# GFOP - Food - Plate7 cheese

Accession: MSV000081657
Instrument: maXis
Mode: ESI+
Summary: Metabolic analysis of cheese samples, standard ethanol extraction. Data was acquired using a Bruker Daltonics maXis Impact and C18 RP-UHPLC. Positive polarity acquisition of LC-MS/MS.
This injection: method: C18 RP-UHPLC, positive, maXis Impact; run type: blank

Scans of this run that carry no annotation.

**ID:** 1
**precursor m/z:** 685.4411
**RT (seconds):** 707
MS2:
[685.4360, 999]
[667.4582, 110]
[667.7929, 49]
[683.4314, 34]

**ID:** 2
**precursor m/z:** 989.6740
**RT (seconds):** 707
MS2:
[989.6785, 999]
[987.2276, 53]

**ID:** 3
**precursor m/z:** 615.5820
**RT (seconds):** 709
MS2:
[615.5836, 999]
[612.4164, 30]

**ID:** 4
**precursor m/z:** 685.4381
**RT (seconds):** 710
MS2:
[685.4380, 999]
[685.2813, 9]

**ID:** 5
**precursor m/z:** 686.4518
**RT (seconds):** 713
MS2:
[686.4526, 999]
[671.1166, 48]
[683.4296, 25]
[671.4573, 25]
[667.7887, 23]
[671.8027, 22]
[667.4525, 20]
[670.7817, 20]
[684.4291, 15]
[481.3261, 15]
[134.9967, 14]

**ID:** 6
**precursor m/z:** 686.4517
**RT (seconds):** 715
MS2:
[686.4534, 999]
[670.7852, 55]
[671.4545, 43]
[671.1081, 33]
[417.2523, 27]
[452.2904, 23]
[539.3513, 20]
[684.4363, 19]
[423.2671, 19]
[667.7878, 18]
[475.2957, 16]
[394.2390, 16]
[683.9648, 15]
[655.4515, 14]

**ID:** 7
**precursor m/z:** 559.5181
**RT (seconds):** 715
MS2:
[559.5194, 999]
[515.3100, 17]

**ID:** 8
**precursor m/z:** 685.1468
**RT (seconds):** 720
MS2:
[671.1180, 999]
[559.5250, 583]
[670.7833, 579]
[683.4348, 497]
[505.3411, 485]
[533.3284, 472]
[313.1994, 455]
[496.3285, 437]
[438.2940, 416]
[683.3687, 407]
[467.3068, 394]
[447.3081, 390]
[394.2572, 377]
[671.7914, 360]
[342.2125, 352]
[409.2657, 352]
[671.4485, 339]
[621.4139, 330]

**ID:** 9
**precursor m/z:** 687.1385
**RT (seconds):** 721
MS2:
[687.1369, 999]
[685.4393, 100]
[671.1155, 18]
[438.2978, 11]
[447.2994, 11]
[389.2452, 9]
[621.4178, 9]
[467.3122, 9]
[684.4456, 9]
[525.3431, 9]
[671.4620, 9]
[365.2259, 9]
[670.7748, 9]
[563.3841, 8]
[409.2638, 8]
[438.7930, 8]
[685.3572, 8]
[409.7614, 8]
[313.1989, 8]
[394.2435, 7]
[380.2413, 7]

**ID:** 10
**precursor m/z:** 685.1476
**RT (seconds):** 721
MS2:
[496.3293, 999]
[670.7894, 976]
[409.2689, 893]
[447.2986, 881]
[467.3087, 656]
[671.4409, 638]
[683.4536, 632]
[380.2405, 556]
[117.0908, 544]
[505.3409, 538]
[679.4676, 520]
[380.7495, 514]
[671.1447, 473]

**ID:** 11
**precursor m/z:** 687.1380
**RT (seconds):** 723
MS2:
[687.1367, 999]
[685.4376, 72]
[438.2842, 10]
[447.2979, 10]
[135.0029, 9]
[371.2420, 8]
[679.4529, 8]
[621.4141, 8]
[215.1463, 8]
[554.8563, 8]
[671.4586, 7]
[409.2668, 7]
[380.7509, 7]
[496.3291, 7]
[186.1315, 6]

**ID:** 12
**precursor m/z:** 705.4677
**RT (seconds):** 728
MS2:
[705.4669, 999]
[686.8059, 123]
[690.4617, 109]
[690.8184, 99]
[687.1349, 82]
[690.1343, 78]
[675.4575, 56]
[691.1394, 45]
[533.3326, 36]
[551.3099, 33]

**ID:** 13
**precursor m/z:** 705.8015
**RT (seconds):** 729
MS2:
[705.8021, 999]
[686.8064, 38]
[687.4755, 35]
[690.1237, 34]
[690.4713, 33]
[690.8046, 25]
[510.3282, 21]
[687.1552, 21]
[687.8149, 20]

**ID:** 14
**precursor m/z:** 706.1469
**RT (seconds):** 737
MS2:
[706.1459, 999]
[690.4670, 28]
[690.1288, 23]
[554.3804, 22]
[496.3290, 19]
[481.3151, 17]

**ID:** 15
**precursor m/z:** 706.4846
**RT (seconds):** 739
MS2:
[706.4851, 999]
[447.2957, 28]
[438.2916, 15]
[690.1339, 15]
[669.9105, 14]

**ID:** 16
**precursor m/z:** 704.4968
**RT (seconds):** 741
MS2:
[621.4250, 999]
[496.8339, 931]
[690.1239, 921]
[467.3147, 892]
[467.8080, 854]
[438.2804, 815]
[99.0803, 766]
[158.9646, 757]
[447.2911, 757]
[371.7506, 737]
[409.2740, 737]

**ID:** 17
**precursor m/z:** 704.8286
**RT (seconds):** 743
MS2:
[496.3339, 999]
[409.2643, 980]
[389.2496, 879]
[701.5733, 870]
[690.4576, 851]
[117.0924, 805]
[380.2411, 740]
[409.7661, 731]

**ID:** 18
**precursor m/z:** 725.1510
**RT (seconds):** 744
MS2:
[725.1431, 999]
[685.4415, 178]
[706.1516, 158]
[706.4874, 133]
[707.1579, 94]
[709.4727, 74]
[709.8170, 69]
[710.1386, 62]
[706.8132, 59]

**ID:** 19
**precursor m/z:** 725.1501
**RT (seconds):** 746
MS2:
[725.1499, 999]
[706.4799, 127]
[706.1547, 117]
[685.4355, 97]
[706.8145, 54]
[709.8148, 49]
[686.4346, 46]
[710.1462, 46]
[705.8051, 35]
[709.4849, 34]
[481.3111, 32]

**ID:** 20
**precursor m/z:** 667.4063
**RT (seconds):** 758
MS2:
[667.4028, 999]
[311.2940, 67]
[135.0014, 66]
[226.9526, 61]
[158.9667, 52]

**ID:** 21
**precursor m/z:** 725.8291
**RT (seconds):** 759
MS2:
[725.8295, 999]
[685.4303, 88]
[686.4464, 53]
[467.3111, 42]
[496.3270, 37]

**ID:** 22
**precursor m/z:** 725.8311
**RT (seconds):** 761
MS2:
[725.8324, 999]
[685.4384, 71]
[686.4280, 35]

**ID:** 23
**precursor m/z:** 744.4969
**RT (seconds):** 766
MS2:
[744.4934, 999]
[725.8336, 126]
[726.1692, 110]
[725.5012, 93]
[729.1603, 63]
[729.5040, 62]

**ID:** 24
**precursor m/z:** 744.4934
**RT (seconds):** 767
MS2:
[744.4995, 999]
[725.8333, 80]
[725.5004, 73]
[729.1513, 67]
[726.1658, 55]
[728.8313, 43]

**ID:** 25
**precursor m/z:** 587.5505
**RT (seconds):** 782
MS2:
[587.5483, 999]
[134.9989, 24]

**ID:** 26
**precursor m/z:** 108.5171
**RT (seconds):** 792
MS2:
[101.9476, 999]
[106.0144, 879]
[57.9372, 666]

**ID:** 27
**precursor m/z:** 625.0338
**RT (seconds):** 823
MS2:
[622.0286, 999]
[623.0317, 185]
[540.0050, 101]
[477.9898, 38]
[558.0156, 37]
